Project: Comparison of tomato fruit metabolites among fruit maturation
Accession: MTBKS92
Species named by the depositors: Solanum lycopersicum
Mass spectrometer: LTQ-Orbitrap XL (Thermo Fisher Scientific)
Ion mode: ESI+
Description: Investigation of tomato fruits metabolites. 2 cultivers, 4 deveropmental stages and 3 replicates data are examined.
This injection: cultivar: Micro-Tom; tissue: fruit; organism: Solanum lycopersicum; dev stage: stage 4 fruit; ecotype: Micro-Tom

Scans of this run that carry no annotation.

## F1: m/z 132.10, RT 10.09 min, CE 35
-----
* mz 131.61 intensity 999
-----

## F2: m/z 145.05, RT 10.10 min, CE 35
-----
* mz 144.50 intensity 999
-----

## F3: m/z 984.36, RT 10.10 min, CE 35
-----
* mz 303.68 intensity 178
* mz 320.55 intensity 86
* mz 321.67 intensity 944
* mz 338.01 intensity 106
* mz 338.61 intensity 424
* mz 500.19 intensity 321
* mz 821.76 intensity 297
* mz 947.75 intensity 98
* mz 965.74 intensity 999
* mz 966.92 intensity 97
-----

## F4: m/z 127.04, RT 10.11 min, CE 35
-----
* mz 126.49 intensity 999
-----

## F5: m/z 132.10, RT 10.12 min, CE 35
-----
* mz 131.53 intensity 999
-----

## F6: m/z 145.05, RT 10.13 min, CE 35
-----
* mz 144.65 intensity 999
-----

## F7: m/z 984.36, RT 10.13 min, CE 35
-----
* mz 303.69 intensity 137
* mz 320.63 intensity 74
* mz 321.69 intensity 852
* mz 338.48 intensity 575
* mz 499.68 intensity 80
* mz 500.48 intensity 289
* mz 803.83 intensity 77
* mz 821.69 intensity 347
* mz 947.82 intensity 78
* mz 965.78 intensity 999
-----

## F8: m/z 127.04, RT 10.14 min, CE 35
-----
* mz 126.71 intensity 999
-----

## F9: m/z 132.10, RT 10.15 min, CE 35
-----
* mz 131.54 intensity 999
* mz 132.52 intensity 13
-----

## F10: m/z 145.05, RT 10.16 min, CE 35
-----
* mz 144.51 intensity 999
-----

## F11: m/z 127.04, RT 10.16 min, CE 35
-----
* mz 126.51 intensity 999
* mz 127.49 intensity 19
-----

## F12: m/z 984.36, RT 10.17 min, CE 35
-----
* mz 303.64 intensity 127
* mz 321.69 intensity 794
* mz 338.03 intensity 110
* mz 338.67 intensity 418
* mz 499.94 intensity 100
* mz 500.58 intensity 231
* mz 803.76 intensity 85
* mz 821.76 intensity 436
* mz 965.79 intensity 999
* mz 966.93 intensity 158
-----

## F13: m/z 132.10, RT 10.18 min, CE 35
-----
* mz 131.59 intensity 999
* mz 132.58 intensity 10
-----

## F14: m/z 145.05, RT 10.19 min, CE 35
-----
* mz 144.57 intensity 999
-----

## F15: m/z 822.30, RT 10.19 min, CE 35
-----
* mz 302.67 intensity 32
* mz 320.70 intensity 32
* mz 338.04 intensity 59
* mz 338.76 intensity 241
* mz 479.73 intensity 93
* mz 497.67 intensity 999
* mz 500.46 intensity 48
* mz 659.70 intensity 79
* mz 662.58 intensity 59
* mz 803.74 intensity 285
-----

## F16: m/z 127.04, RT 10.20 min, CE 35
-----
* mz 126.53 intensity 999
-----

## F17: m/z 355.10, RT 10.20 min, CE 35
-----
* mz 162.59 intensity 999
* mz 336.75 intensity 29
-----

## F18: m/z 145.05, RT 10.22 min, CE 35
-----
* mz 99.93 intensity 999
* mz 136.15 intensity 551
-----

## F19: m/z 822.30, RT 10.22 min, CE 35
-----
* mz 302.64 intensity 37
* mz 320.63 intensity 49
* mz 335.76 intensity 29
* mz 338.56 intensity 270
* mz 479.74 intensity 104
* mz 497.72 intensity 999
* mz 500.45 intensity 56
* mz 659.74 intensity 87
* mz 662.67 intensity 79
* mz 803.72 intensity 272
-----

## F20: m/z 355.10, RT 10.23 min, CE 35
-----
* mz 162.57 intensity 999
* mz 336.83 intensity 23
* mz 355.42 intensity 15
-----

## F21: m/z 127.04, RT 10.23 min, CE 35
-----
* mz 126.63 intensity 999
-----

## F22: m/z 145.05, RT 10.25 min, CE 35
-----
* mz 144.69 intensity 999
-----

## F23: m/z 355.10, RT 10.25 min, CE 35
-----
* mz 162.61 intensity 999
* mz 336.71 intensity 15
-----

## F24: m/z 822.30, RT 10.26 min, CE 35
-----
* mz 302.71 intensity 35
* mz 320.84 intensity 35
* mz 337.97 intensity 32
* mz 338.66 intensity 270
* mz 479.69 intensity 85
* mz 497.68 intensity 999
* mz 500.61 intensity 48
* mz 659.65 intensity 77
* mz 662.75 intensity 68
* mz 803.72 intensity 257
-----

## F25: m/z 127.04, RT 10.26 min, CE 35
-----
* mz 126.65 intensity 999
-----

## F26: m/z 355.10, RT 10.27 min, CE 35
-----
* mz 162.62 intensity 999
* mz 336.87 intensity 10
-----

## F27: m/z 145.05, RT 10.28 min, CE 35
-----
* mz 144.56 intensity 999
-----

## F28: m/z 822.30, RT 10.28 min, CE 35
-----
* mz 302.62 intensity 52
* mz 320.64 intensity 37
* mz 337.96 intensity 40
* mz 338.64 intensity 251
* mz 479.88 intensity 97
* mz 497.73 intensity 999
* mz 500.37 intensity 59
* mz 659.67 intensity 71
* mz 662.63 intensity 71
* mz 803.64 intensity 303
-----

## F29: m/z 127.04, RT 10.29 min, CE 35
-----
* mz 126.63 intensity 999
-----

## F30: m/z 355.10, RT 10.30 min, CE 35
-----
* mz 162.60 intensity 999
* mz 336.73 intensity 14
-----

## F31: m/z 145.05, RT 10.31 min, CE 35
-----
* mz 141.10 intensity 1
* mz 144.65 intensity 999
-----

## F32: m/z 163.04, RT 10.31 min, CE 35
-----
* mz 152.97 intensity 353
* mz 154.81 intensity 999
-----

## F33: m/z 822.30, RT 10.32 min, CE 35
-----
* mz 302.54 intensity 30
* mz 335.73 intensity 30
* mz 338.54 intensity 323
* mz 479.71 intensity 106
* mz 497.70 intensity 999
* mz 498.76 intensity 33
* mz 500.49 intensity 41
* mz 659.78 intensity 93
* mz 662.58 intensity 79
* mz 803.74 intensity 327
-----

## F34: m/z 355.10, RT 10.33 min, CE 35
-----
* mz 162.57 intensity 999
* mz 336.75 intensity 11
* mz 355.37 intensity 14
-----

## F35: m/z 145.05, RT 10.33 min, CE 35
-----
* mz 144.62 intensity 999
-----

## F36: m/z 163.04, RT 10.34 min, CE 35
-----
* mz 154.98 intensity 999
-----

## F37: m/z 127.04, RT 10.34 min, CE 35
-----
* mz 126.55 intensity 999
-----

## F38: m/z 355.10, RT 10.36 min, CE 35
-----
* mz 162.62 intensity 999
-----

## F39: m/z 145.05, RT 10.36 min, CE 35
-----
* mz 142.98 intensity 999
-----

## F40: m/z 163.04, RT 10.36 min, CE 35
-----
* mz 154.97 intensity 999
-----

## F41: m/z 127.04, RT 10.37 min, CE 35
-----
* mz 126.53 intensity 999
* mz 127.52 intensity 10
-----

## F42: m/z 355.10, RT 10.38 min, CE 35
-----
* mz 162.59 intensity 999
-----

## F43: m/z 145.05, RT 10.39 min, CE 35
-----
* mz 144.56 intensity 999
-----

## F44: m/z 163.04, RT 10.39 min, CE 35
-----
* mz 126.92 intensity 999
-----

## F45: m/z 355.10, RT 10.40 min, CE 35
-----
* mz 162.60 intensity 749
* mz 163.59 intensity 999
* mz 337.92 intensity 14
-----

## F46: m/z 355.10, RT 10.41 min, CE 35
-----
* mz 162.64 intensity 999
-----

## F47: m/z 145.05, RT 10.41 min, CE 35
-----
* mz 144.68 intensity 999
-----

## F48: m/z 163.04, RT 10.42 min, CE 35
-----
* mz 144.07 intensity 999
-----

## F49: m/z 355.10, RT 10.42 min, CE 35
-----
* mz 162.52 intensity 858
* mz 163.59 intensity 999
-----

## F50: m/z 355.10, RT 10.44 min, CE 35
-----
* mz 162.59 intensity 999
-----

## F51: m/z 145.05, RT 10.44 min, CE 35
-----
* mz 134.95 intensity 999
-----

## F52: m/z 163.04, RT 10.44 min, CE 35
-----
* mz 89.89 intensity 999
* mz 143.12 intensity 885
-----

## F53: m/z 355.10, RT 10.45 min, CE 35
-----
* mz 162.54 intensity 902
* mz 163.59 intensity 999
* mz 337.73 intensity 25
-----

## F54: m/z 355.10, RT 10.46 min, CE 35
-----
* mz 162.60 intensity 999
* mz 336.76 intensity 12
-----

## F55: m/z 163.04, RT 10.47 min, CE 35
-----
* mz 154.83 intensity 999
-----

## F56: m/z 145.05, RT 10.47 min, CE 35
-----
* mz 116.87 intensity 999
-----

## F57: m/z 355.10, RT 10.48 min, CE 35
-----
* mz 162.56 intensity 915
* mz 163.62 intensity 999
* mz 337.83 intensity 29
-----

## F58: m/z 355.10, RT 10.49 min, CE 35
-----
* mz 162.57 intensity 999
-----

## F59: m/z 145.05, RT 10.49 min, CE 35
-----
* mz 144.72 intensity 999
-----

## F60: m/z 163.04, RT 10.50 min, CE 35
-----
* mz 155.06 intensity 999
-----
